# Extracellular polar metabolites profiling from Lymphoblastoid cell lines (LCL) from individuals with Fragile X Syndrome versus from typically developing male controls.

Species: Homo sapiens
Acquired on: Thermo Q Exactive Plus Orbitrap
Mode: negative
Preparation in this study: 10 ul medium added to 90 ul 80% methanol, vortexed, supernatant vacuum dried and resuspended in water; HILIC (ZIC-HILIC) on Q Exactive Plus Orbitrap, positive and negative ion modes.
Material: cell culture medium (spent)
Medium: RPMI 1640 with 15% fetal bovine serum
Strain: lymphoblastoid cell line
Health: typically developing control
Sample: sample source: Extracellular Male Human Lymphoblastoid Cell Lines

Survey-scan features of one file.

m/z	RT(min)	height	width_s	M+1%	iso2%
106.040	0.16	1.1e7	10	-	-
106.040	0.26	1.2e7	6	-	-
147.067	0.26	7.1e5	71	-	-
106.040	0.36	1.3e7	6	-	-
109.039	0.36	2.8e6	122	-	-
123.055	0.36	7.9e5	44	-	-
94.979	0.60	9.1e5	13	-	-
121.051	0.77	9.4e5	16	7	-
90.008	0.79	7.3e5	20	-	-
106.040	0.91	1.2e7	20	-	-
123.055	1.01	6.9e5	10	-	-
80.964	1.01	6.2e5	31	-	-
121.051	1.04	1.1e6	20	-	-
123.055	1.11	7.4e5	10	-	-
90.008	1.28	7.6e5	35	-	-
107.035	1.30	5.7e6	41	-	-
134.035	1.30	1.1e6	79	-	-
92.024	1.30	1.0e6	44	5	-
105.045	1.30	1.0e6	70	-	-
80.964	1.33	6.5e5	126	-	-
90.008	1.52	7.3e5	6	-	-
105.045	1.67	7.7e5	9	-	-
86.023	1.77	5.2e5	158	-	-
83.024	1.79	3.4e6	7	-	-
105.045	1.79	1.0e6	10	7	-
134.035	1.79	1.0e6	10	-	-
123.055	1.79	7.5e5	42	-	-
273.127	1.86	5.7e6	8	26	-
259.112	1.89	6.8e5	7	23	-
473.283	1.89	1.2e6	9	28	5
339.200	1.91	8.0e5	10	23	3
325.184	1.91	2.3e6	11	22	4
265.148	1.91	8.3e5	8	15	6
297.153	1.93	7.6e5	9	22	5
327.233	1.94	2.6e6	7	23	3
311.169	1.94	2.0e6	9	19	5
329.249	1.94	1.6e6	7	24	3
331.264	1.94	1.0e6	7	24	3
281.249	1.96	1.4e7	7	19	2
283.264	1.96	1.2e7	10	21	2
303.233	1.96	6.8e6	8	21	2
305.249	1.96	2.1e6	8	20	2
269.249	1.96	5.4e5	9	20	-
279.233	1.96	2.4e6	7	19	4
267.233	1.98	5.8e5	8	23	-
271.228	1.98	4.9e5	10	22	-
255.233	1.99	2.1e7	9	17	2
253.217	1.99	3.6e6	7	19	3
248.080	2.01	1.8e6	9	24	-
241.217	2.01	5.7e5	8	16	-
227.201	2.01	1.8e6	7	15	-
374.245	2.03	6.0e5	7	24	-
236.096	2.04	2.0e6	6	10	5
199.170	2.06	2.5e6	9	12	-
353.049	2.06	5.8e5	9	20	4
205.159	2.08	5.1e5	13	-	-
171.138	2.13	1.1e6	10	12	-
230.997	2.13	1.6e6	7	9	5
435.252	2.15	1.0e6	13	23	-
236.078	2.15	6.1e5	6	9	13
457.236	2.15	5.3e5	7	22	-
157.122	2.18	4.0e6	7	9	-
83.024	2.18	3.1e6	10	-	-
91.029	2.18	1.8e6	14	-	-
82.028	2.18	1.1e6	6	-	-
92.024	2.18	1.1e6	22	-	-
136.050	2.18	9.0e5	83	-	-
93.033	2.18	7.4e5	51	-	-
81.044	2.18	7.4e5	198	-	-
147.067	2.18	7.3e5	72	-	-
82.040	2.18	7.1e5	124	-	-
107.035	2.20	6.3e6	149	-	-
109.039	2.20	2.6e6	16	-	-
131.035	2.20	1.7e6	109	-	-
120.056	2.20	1.3e6	97	-	-
105.045	2.20	1.2e6	35	9	72
134.035	2.20	1.2e6	22	-	-
123.055	2.20	8.0e5	45	7	-
584.357	2.20	2.3e6	9	31	7
498.290	2.20	1.4e6	8	27	4
437.268	2.20	8.9e5	10	23	4
192.048	2.22	2.8e7	9	11	4
333.092	2.22	1.6e7	6	17	4
289.102	2.22	5.6e6	6	17	5
667.191	2.22	2.2e6	6	36	10
433.017	2.22	7.5e5	6	28	6
582.342	2.23	7.2e5	9	29	-
409.236	2.25	1.6e6	13	20	4
143.107	2.27	2.3e6	7	7	-
641.211	2.27	7.6e5	11	39	10
556.326	2.28	3.2e6	9	27	6
307.112	2.32	1.3e7	7	15	4
187.006	2.32	4.5e6	9	9	5
229.134	2.32	1.2e6	6	17	-
370.108	2.32	5.7e5	8	16	3
242.176	2.35	5.1e5	6	14	-
83.024	2.37	2.8e6	13	-	-
448.307	2.37	1.5e6	7	30	6
129.091	2.39	1.2e6	9	8	-
514.285	2.41	5.4e5	6	29	-
182.045	2.44	3.2e6	7	8	-
285.126	2.44	6.9e5	5	19	-
129.055	2.46	7.8e6	6	6	-
262.579	2.46	3.1e6	4	29	-
115.075	2.46	1.1e6	7	-	-
526.166	2.47	1.1e7	4	30	3
289.120	2.47	1.6e6	4	15	-
372.157	2.47	9.2e5	5	20	2
245.129	2.47	9.0e5	4	15	-
626.091	2.47	6.6e5	4	38	11
464.302	2.47	5.4e5	4	30	5
429.628	2.47	5.3e5	5	38	-
452.096	2.49	6.7e5	6	22	8
213.963	2.51	1.3e6	10	9	9
172.991	2.56	1.5e6	10	6	-
93.033	2.58	7.5e5	55	-	-
192.066	2.66	3.2e6	36	-	-
82.028	2.71	1.1e6	114	-	-
83.024	2.73	2.7e6	68	-	-
109.039	2.73	2.6e6	44	-	-
91.029	2.73	1.6e6	116	-	-
121.051	2.73	1.1e6	99	-	-
105.045	2.73	9.5e5	22	8	-
146.965	2.73	6.5e5	38	-	-
106.040	2.83	9.0e6	7	-	-
188.986	2.90	1.0e6	9	8	-
105.045	3.07	7.5e5	16	-	-
134.035	3.07	7.3e5	12	-	-
106.040	3.19	1.1e7	15	-	-
178.050	3.19	4.4e6	30	11	-
93.033	3.19	7.4e5	72	-	-
353.049	3.26	1.5e7	15	20	4
176.020	3.26	8.6e5	14	20	-
121.051	3.26	7.9e5	12	-	-
118.040	3.31	1.2e6	68	-	-
121.040	3.36	9.8e5	17	-	-
183.066	3.55	7.7e5	15	11	-
109.039	3.60	2.3e6	25	-	-
121.051	3.60	1.1e6	51	-	-
134.035	3.60	1.0e6	33	-	-
105.045	3.60	9.5e5	51	-	-
90.008	3.60	8.3e5	170	-	-
122.035	3.60	8.0e5	180	-	-
107.043	3.60	6.5e5	38	-	-
107.024	3.60	6.0e5	54	-	-
80.964	3.70	6.1e5	35	-	-
83.024	3.84	3.1e6	14	-	-
109.039	3.84	2.6e6	50	-	-
134.035	3.84	1.1e6	23	6	-
82.040	3.84	6.9e5	39	-	-
177.022	3.84	5.0e5	17	15	-
168.066	3.87	2.4e6	14	8	-
116.927	3.87	2.1e6	135	-	-
150.055	3.87	5.4e5	14	-	-
106.040	3.91	9.9e6	16	-	-
204.066	3.99	9.4e5	16	11	-
83.024	4.08	2.4e6	27	-	-
111.019	4.11	2.1e6	14	5	3
87.007	4.23	3.7e6	7	-	-
103.039	4.23	8.7e5	19	-	-
106.040	4.30	8.5e6	14	-	-
87.007	4.30	4.6e6	11	-	-
178.050	4.32	4.2e6	19	10	-
82.028	4.49	7.8e5	36	-	-
106.040	4.52	1.2e7	6	5	-
83.024	4.52	2.4e6	10	-	-
90.008	4.52	8.8e5	44	-	-
218.103	4.54	1.2e7	21	10	1
94.979	4.54	1.6e6	231	-	-
389.027	4.54	8.2e5	27	-	-
318.029	4.54	6.0e5	25	17	-
451.028	4.54	1.6e6	30	-	-
228.126	4.61	6.0e6	27	-	-
93.033	4.61	7.6e5	7	-	-
117.033	4.61	5.7e5	19	-	-
229.134	4.61	4.9e6	28	-	-
307.112	4.66	3.0e7	28	16	4
351.102	4.66	5.2e5	29	21	8
230.138	4.66	7.8e5	26	-	-
83.024	4.68	1.5e6	10	-	-
273.125	4.68	9.2e5	26	16	-
196.072	4.68	8.9e5	23	-	-
703.212	4.68	7.3e5	21	37	13
117.033	4.68	5.7e5	11	10	-
166.017	4.73	3.9e6	19	5	4
112.050	4.78	4.1e6	16	5	-
181.050	4.78	2.5e6	17	10	-
83.024	4.78	1.9e6	6	-	-
91.029	4.78	1.4e6	11	-	-
685.201	4.78	1.1e6	43	-	-
93.033	4.87	6.8e5	6	-	-
89.023	4.92	2.9e6	4	-	-
83.024	4.92	1.8e6	19	-	-
92.024	4.92	8.3e5	21	-	-
82.028	4.92	7.6e5	14	5	-
144.066	4.92	7.2e5	23	9	-
216.087	4.92	7.1e5	17	10	-
123.055	4.92	5.5e5	29	-	-
164.071	4.94	1.5e7	13	10	-
194.905	4.94	1.3e6	21	-	-
